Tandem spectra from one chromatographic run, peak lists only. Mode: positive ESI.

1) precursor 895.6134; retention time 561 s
227.2013 (rel. 3)
228.2065 (rel. 2)
233.1877 (rel. 1)
510.2609 (rel. 2)
510.3073 (rel. 1)
610.1855 (rel. 1)
891.6611 (rel. 1)
892.6760 (rel. 1)
895.6122 (rel. 100)

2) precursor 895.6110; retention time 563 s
227.2007 (rel. 5)
228.2076 (rel. 2)
510.2658 (rel. 6)
511.2607 (rel. 4)
610.1904 (rel. 2)
766.5079 (rel. 1)
891.6703 (rel. 2)
895.6123 (rel. 100)

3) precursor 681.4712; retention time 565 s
142.9391 (rel. 8)
262.2548 (rel. 8)
266.2880 (rel. 3)
280.2683 (rel. 8)
281.2712 (rel. 3)
284.8187 (rel. 3)
312.2888 (rel. 4)
326.3042 (rel. 5)
327.3116 (rel. 3)
520.5137 (rel. 4)
536.5184 (rel. 5)
537.5107 (rel. 14)
538.5186 (rel. 79)
539.5230 (rel. 32)
540.5264 (rel. 6)
646.6132 (rel. 4)
664.6213 (rel. 11)
665.6248 (rel. 8)
678.4900 (rel. 3)
678.5757 (rel. 5)
679.5103 (rel. 3)
681.4681 (rel. 100)

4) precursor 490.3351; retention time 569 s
171.0647 (rel. 1)
187.0378 (rel. 5)
208.0438 (rel. 18)
209.0496 (rel. 4)
210.0378 (rel. 1)
472.3334 (rel. 3)
473.3337 (rel. 2)
487.3277 (rel. 1)
490.3366 (rel. 100)

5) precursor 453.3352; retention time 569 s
138.1273 (rel. 3)
184.8906 (rel. 4)
187.0379 (rel. 100)
188.0411 (rel. 10)
205.0436 (rel. 3)
450.2931 (rel. 35)
451.2945 (rel. 17)
453.3322 (rel. 15)

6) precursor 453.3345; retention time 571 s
187.0364 (rel. 100)
188.0397 (rel. 8)
450.2909 (rel. 20)
451.2940 (rel. 7)
453.3349 (rel. 17)

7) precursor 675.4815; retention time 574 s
227.1994 (rel. 1)
357.2801 (rel. 3)
358.2822 (rel. 1)
536.5072 (rel. 1)
538.5212 (rel. 1)
675.4813 (rel. 100)

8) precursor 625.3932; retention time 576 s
227.2019 (rel. 3)
393.9704 (rel. 3)
413.9800 (rel. 2)
415.9742 (rel. 2)
455.9871 (rel. 3)
475.9951 (rel. 3)
477.9881 (rel. 5)
540.0063 (rel. 11)
541.0093 (rel. 3)
558.0144 (rel. 4)
622.0291 (rel. 100)
623.0325 (rel. 25)
625.3929 (rel. 18)

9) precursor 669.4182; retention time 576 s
146.1098 (rel. 1)
227.2017 (rel. 21)
228.2083 (rel. 3)
240.2734 (rel. 1)
277.2149 (rel. 1)
282.2876 (rel. 1)
321.2586 (rel. 2)
399.2300 (rel. 2)
641.4440 (rel. 7)
642.4553 (rel. 2)
669.4204 (rel. 100)

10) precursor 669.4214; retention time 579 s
119.0863 (rel. 2)
158.0805 (rel. 1)
175.1436 (rel. 1)
240.2704 (rel. 2)
313.2711 (rel. 1)
355.2634 (rel. 9)
356.2645 (rel. 1)
414.3025 (rel. 3)
641.4602 (rel. 1)
642.4544 (rel. 1)
666.5678 (rel. 1)
669.4199 (rel. 100)

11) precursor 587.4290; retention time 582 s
266.2845 (rel. 2)
282.2781 (rel. 1)
284.2978 (rel. 3)
285.2987 (rel. 1)
323.2549 (rel. 2)
475.3048 (rel. 1)
530.5264 (rel. 1)
548.5396 (rel. 5)
549.5444 (rel. 2)
550.5459 (rel. 1)
558.0095 (rel. 1)
566.5526 (rel. 1)
567.5559 (rel. 1)
587.4286 (rel. 100)

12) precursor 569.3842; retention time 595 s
109.1035 (rel. 5)
242.8469 (rel. 3)
255.2118 (rel. 6)
265.2591 (rel. 2)
282.2845 (rel. 5)
283.2868 (rel. 4)
299.3064 (rel. 2)
310.3191 (rel. 4)
311.3138 (rel. 8)
327.3320 (rel. 2)
401.1986 (rel. 3)
474.3306 (rel. 3)
550.5290 (rel. 4)
566.3281 (rel. 2)
567.3486 (rel. 3)
569.3854 (rel. 100)

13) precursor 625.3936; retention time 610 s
393.9698 (rel. 3)
455.9881 (rel. 3)
475.9957 (rel. 3)
477.9916 (rel. 4)
540.0078 (rel. 12)
541.0086 (rel. 3)
558.0178 (rel. 4)
622.0292 (rel. 100)
623.0327 (rel. 24)
625.3926 (rel. 30)

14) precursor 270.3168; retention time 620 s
186.2219 (rel. 37)
230.1382 (rel. 4)
254.2462 (rel. 5)
270.3151 (rel. 100)

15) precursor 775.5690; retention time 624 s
223.0663 (rel. 2)
283.2558 (rel. 2)
299.0561 (rel. 2)
309.2791 (rel. 2)
355.0690 (rel. 6)
490.2828 (rel. 2)
713.4441 (rel. 4)
715.5046 (rel. 3)
772.5372 (rel. 20)
773.0383 (rel. 15)
773.4508 (rel. 2)
773.5429 (rel. 10)
773.6093 (rel. 4)
774.0479 (rel. 4)
775.5712 (rel. 100)

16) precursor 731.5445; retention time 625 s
413.1952 (rel. 1)
419.2607 (rel. 2)
612.4614 (rel. 1)
669.4319 (rel. 1)
699.4920 (rel. 2)
701.5089 (rel. 1)
728.4984 (rel. 1)
729.0020 (rel. 1)
729.4210 (rel. 1)
729.5125 (rel. 1)
729.5784 (rel. 1)
731.5433 (rel. 100)

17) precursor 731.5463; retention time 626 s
140.0697 (rel. 1)
283.2635 (rel. 1)
284.2634 (rel. 1)
309.2791 (rel. 1)
419.2571 (rel. 3)
612.4498 (rel. 1)
677.5164 (rel. 1)
679.5317 (rel. 1)
699.4758 (rel. 1)
728.4861 (rel. 1)
728.5586 (rel. 1)
729.0048 (rel. 1)
729.4224 (rel. 1)
729.5485 (rel. 1)
729.6168 (rel. 2)
731.5445 (rel. 100)

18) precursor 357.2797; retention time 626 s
93.0694 (rel. 41)
109.1006 (rel. 76)
119.0843 (rel. 44)
135.1166 (rel. 40)
147.1186 (rel. 57)
161.1301 (rel. 43)
215.1806 (rel. 90)
247.1719 (rel. 33)
275.1967 (rel. 31)
355.2817 (rel. 60)
357.2762 (rel. 100)

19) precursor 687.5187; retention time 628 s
575.4001 (rel. 1)
629.4650 (rel. 1)
685.4321 (rel. 1)
685.5565 (rel. 1)
687.5176 (rel. 100)

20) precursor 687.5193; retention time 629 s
309.2818 (rel. 1)
625.3950 (rel. 1)
685.3859 (rel. 4)
685.5632 (rel. 4)
687.5185 (rel. 100)

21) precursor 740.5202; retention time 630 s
80.9500 (rel. 3)
327.2290 (rel. 2)
397.2666 (rel. 2)
419.2542 (rel. 32)
420.2575 (rel. 7)
421.2636 (rel. 3)
460.2789 (rel. 26)
461.2886 (rel. 4)
462.2722 (rel. 2)
612.4769 (rel. 2)
669.4319 (rel. 5)
679.5416 (rel. 5)
680.5284 (rel. 5)
699.4969 (rel. 7)
700.4938 (rel. 6)
701.5120 (rel. 16)
702.5121 (rel. 12)
720.5515 (rel. 2)
737.5271 (rel. 12)
738.5309 (rel. 7)
740.5207 (rel. 100)

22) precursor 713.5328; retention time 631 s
254.2134 (rel. 1)
311.2894 (rel. 1)
711.5731 (rel. 1)
713.5334 (rel. 100)

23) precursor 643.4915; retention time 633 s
309.2762 (rel. 2)
357.2846 (rel. 1)
358.2853 (rel. 3)
574.5116 (rel. 1)
586.5112 (rel. 3)
641.3735 (rel. 2)
641.5380 (rel. 3)
643.4906 (rel. 100)

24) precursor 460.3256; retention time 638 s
90.9787 (rel. 1)
194.0278 (rel. 10)
195.0341 (rel. 6)
196.0158 (rel. 1)
196.0429 (rel. 1)
457.3017 (rel. 1)
457.3468 (rel. 1)
458.3407 (rel. 1)
460.3250 (rel. 100)

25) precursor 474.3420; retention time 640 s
124.1101 (rel. 3)
207.0497 (rel. 3)
208.0434 (rel. 12)
209.0474 (rel. 8)
210.0583 (rel. 3)
471.3261 (rel. 6)
472.3228 (rel. 6)
474.3410 (rel. 100)

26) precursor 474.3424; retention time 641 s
90.9768 (rel. 3)
208.0437 (rel. 9)
209.0477 (rel. 7)
471.3228 (rel. 7)
474.3412 (rel. 100)

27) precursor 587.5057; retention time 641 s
216.9280 (rel. 5)
264.2710 (rel. 13)
323.2545 (rel. 4)
584.3775 (rel. 9)
585.4583 (rel. 6)
585.5126 (rel. 6)
587.5076 (rel. 100)

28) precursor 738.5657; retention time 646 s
80.9494 (rel. 10)
419.2589 (rel. 6)
454.3024 (rel. 5)
669.4307 (rel. 7)
675.4948 (rel. 4)
679.5204 (rel. 13)
680.5278 (rel. 8)
701.5098 (rel. 63)
702.5132 (rel. 26)
703.5068 (rel. 14)
735.4854 (rel. 4)
736.4840 (rel. 4)
736.5843 (rel. 3)
738.5632 (rel. 100)

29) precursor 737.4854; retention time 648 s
80.9491 (rel. 11)
82.9459 (rel. 7)
419.2538 (rel. 11)
669.4147 (rel. 8)
670.3975 (rel. 3)
675.4970 (rel. 8)
676.4984 (rel. 4)
679.5299 (rel. 24)
680.5287 (rel. 11)
701.5104 (rel. 100)
702.5126 (rel. 54)
703.5059 (rel. 10)
704.5256 (rel. 3)
734.5243 (rel. 4)
735.5011 (rel. 4)
737.4866 (rel. 8)

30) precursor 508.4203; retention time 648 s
226.0921 (rel. 5)
283.2618 (rel. 3)
382.3135 (rel. 3)
505.3943 (rel. 3)
508.4187 (rel. 100)

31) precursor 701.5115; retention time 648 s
223.0643 (rel. 4)
281.0496 (rel. 3)
327.2200 (rel. 3)
355.0713 (rel. 5)
359.0285 (rel. 3)
371.0985 (rel. 3)
401.2466 (rel. 3)
419.2050 (rel. 4)
419.2543 (rel. 31)
420.2603 (rel. 7)
699.4945 (rel. 3)
699.5823 (rel. 3)
699.9783 (rel. 3)
701.5076 (rel. 100)

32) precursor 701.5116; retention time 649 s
327.2347 (rel. 8)
355.0719 (rel. 8)
361.2403 (rel. 2)
419.2568 (rel. 35)
420.2595 (rel. 9)
699.4505 (rel. 3)
699.9743 (rel. 5)
701.5115 (rel. 100)

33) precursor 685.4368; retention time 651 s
683.5190 (rel. 1)
685.4363 (rel. 100)

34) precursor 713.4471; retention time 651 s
414.3046 (rel. 2)
563.4615 (rel. 1)
588.5372 (rel. 1)
675.4858 (rel. 1)
676.4912 (rel. 1)
687.4634 (rel. 1)
713.4453 (rel. 100)

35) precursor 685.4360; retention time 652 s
685.4361 (rel. 100)
685.5457 (rel. 1)

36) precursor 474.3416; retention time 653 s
208.0439 (rel. 10)
209.0508 (rel. 6)
210.0514 (rel. 1)
471.3284 (rel. 2)
472.3336 (rel. 1)
474.3407 (rel. 100)

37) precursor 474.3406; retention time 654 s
208.0439 (rel. 15)
209.0501 (rel. 7)
210.0526 (rel. 1)
471.3262 (rel. 1)
474.3404 (rel. 100)

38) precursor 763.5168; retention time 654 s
59.0639 (rel. 3)
101.0722 (rel. 100)
102.0729 (rel. 5)
102.0914 (rel. 2)
419.2608 (rel. 2)
701.5096 (rel. 9)
702.5197 (rel. 7)
703.5202 (rel. 3)
719.6274 (rel. 2)
759.4852 (rel. 2)
759.5735 (rel. 3)
760.4771 (rel. 3)
760.5841 (rel. 17)
761.5107 (rel. 2)
761.5851 (rel. 8)

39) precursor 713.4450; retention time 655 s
311.2950 (rel. 1)
710.6132 (rel. 1)
711.4191 (rel. 1)
713.4451 (rel. 100)

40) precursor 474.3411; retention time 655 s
208.0437 (rel. 14)
209.0500 (rel. 6)
210.0456 (rel. 1)
474.3408 (rel. 100)

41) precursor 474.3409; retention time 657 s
208.0437 (rel. 15)
209.0502 (rel. 8)
210.0498 (rel. 1)
474.3410 (rel. 100)

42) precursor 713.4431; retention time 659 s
233.1916 (rel. 1)
460.2809 (rel. 6)
461.2840 (rel. 2)
711.5915 (rel. 1)
713.4449 (rel. 100)

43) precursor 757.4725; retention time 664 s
755.5303 (rel. 2)
755.5804 (rel. 2)
757.4720 (rel. 100)

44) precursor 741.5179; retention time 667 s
460.2819 (rel. 14)
615.5028 (rel. 8)
625.4019 (rel. 8)
670.4211 (rel. 8)
739.5291 (rel. 10)
741.5232 (rel. 100)

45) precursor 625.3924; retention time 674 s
331.9475 (rel. 1)
475.9955 (rel. 2)
477.9900 (rel. 2)
540.0083 (rel. 8)
558.0200 (rel. 2)
622.0283 (rel. 65)
623.0298 (rel. 15)
625.3922 (rel. 100)

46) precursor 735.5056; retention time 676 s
187.0338 (rel. 5)
468.2891 (rel. 5)
474.3344 (rel. 5)
538.3438 (rel. 5)
669.4224 (rel. 8)
733.5226 (rel. 9)
733.5867 (rel. 8)
735.5032 (rel. 100)

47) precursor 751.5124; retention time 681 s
472.3267 (rel. 22)
473.3290 (rel. 9)
625.3853 (rel. 6)
669.4197 (rel. 19)
735.4831 (rel. 6)
748.5051 (rel. 32)
749.0165 (rel. 16)
749.5103 (rel. 15)
749.6337 (rel. 6)
751.5137 (rel. 100)

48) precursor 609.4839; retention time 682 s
268.3007 (rel. 2)
282.2787 (rel. 2)
327.2273 (rel. 100)
328.2314 (rel. 17)
329.2316 (rel. 3)
589.5132 (rel. 4)
607.3844 (rel. 2)
607.5182 (rel. 2)
609.4831 (rel. 41)

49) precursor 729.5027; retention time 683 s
468.2903 (rel. 6)
569.5287 (rel. 5)
587.5069 (rel. 5)
669.4192 (rel. 10)
685.4321 (rel. 24)
725.9921 (rel. 6)
726.4974 (rel. 32)
726.9976 (rel. 25)
727.4944 (rel. 19)
727.9989 (rel. 9)
729.5010 (rel. 100)

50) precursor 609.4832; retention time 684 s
327.2269 (rel. 100)
328.2314 (rel. 22)
589.5132 (rel. 6)
590.5132 (rel. 3)
609.4827 (rel. 40)

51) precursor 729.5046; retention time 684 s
187.0373 (rel. 7)
468.2953 (rel. 12)
669.4195 (rel. 6)
685.4292 (rel. 9)
686.4440 (rel. 8)
687.4360 (rel. 5)
726.5010 (rel. 17)
727.0018 (rel. 12)
727.5029 (rel. 9)
729.5023 (rel. 100)

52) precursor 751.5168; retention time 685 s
133.0856 (rel. 4)
472.3226 (rel. 20)
581.3680 (rel. 4)
669.4200 (rel. 12)
703.5271 (rel. 11)
704.5348 (rel. 7)
748.5906 (rel. 4)
749.5230 (rel. 8)
749.6318 (rel. 5)
750.0011 (rel. 4)
751.5175 (rel. 100)

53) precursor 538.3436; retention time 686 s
256.2602 (rel. 3)
281.2965 (rel. 18)
282.2799 (rel. 100)
283.2828 (rel. 20)
284.2889 (rel. 4)
299.3054 (rel. 24)
300.3059 (rel. 5)
535.5137 (rel. 4)
538.3441 (rel. 70)

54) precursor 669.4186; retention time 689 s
404.2618 (rel. 2)
608.6226 (rel. 1)
667.4799 (rel. 1)
669.4173 (rel. 100)

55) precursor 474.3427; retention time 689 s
208.0441 (rel. 19)
471.3303 (rel. 13)
472.3319 (rel. 6)
474.3414 (rel. 100)

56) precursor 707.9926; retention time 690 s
89.0630 (rel. 10)
133.0847 (rel. 10)
233.1878 (rel. 9)
277.2164 (rel. 9)
468.2924 (rel. 7)
581.3763 (rel. 8)
625.3940 (rel. 7)
704.4855 (rel. 7)
704.9808 (rel. 11)
705.4933 (rel. 7)
707.9913 (rel. 100)

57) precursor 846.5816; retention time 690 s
165.0935 (rel. 4)
757.4630 (rel. 4)
844.5289 (rel. 3)
846.5770 (rel. 100)

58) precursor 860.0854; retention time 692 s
277.2166 (rel. 4)
801.4950 (rel. 4)
857.6147 (rel. 6)
860.0842 (rel. 100)

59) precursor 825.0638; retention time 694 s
233.1949 (rel. 3)
822.0783 (rel. 3)
822.5955 (rel. 3)
823.5084 (rel. 3)
823.5573 (rel. 3)
825.0649 (rel. 100)

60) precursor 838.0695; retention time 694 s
233.1861 (rel. 2)
277.2203 (rel. 4)
451.2252 (rel. 2)
625.3776 (rel. 3)
669.4301 (rel. 2)
713.4510 (rel. 3)
757.4886 (rel. 6)
758.4755 (rel. 3)
801.5001 (rel. 3)
802.5029 (rel. 2)
802.5444 (rel. 3)
835.6042 (rel. 2)
836.0801 (rel. 3)
838.0729 (rel. 100)

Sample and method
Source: Homo sapiens
Mass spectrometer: maXis
Preparation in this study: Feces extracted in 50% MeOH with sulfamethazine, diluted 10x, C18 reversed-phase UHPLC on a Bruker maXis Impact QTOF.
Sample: extract: 50% methanol; method: C18 RP-UHPLC, Bruker maXis Impact; clinical group: HIV infection with opioid and methamphetamine addiction; material: feces; treatment: with buffer
Title: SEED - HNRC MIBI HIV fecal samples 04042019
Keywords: CMI, SEED, HIV, fecal, Human
MassIVE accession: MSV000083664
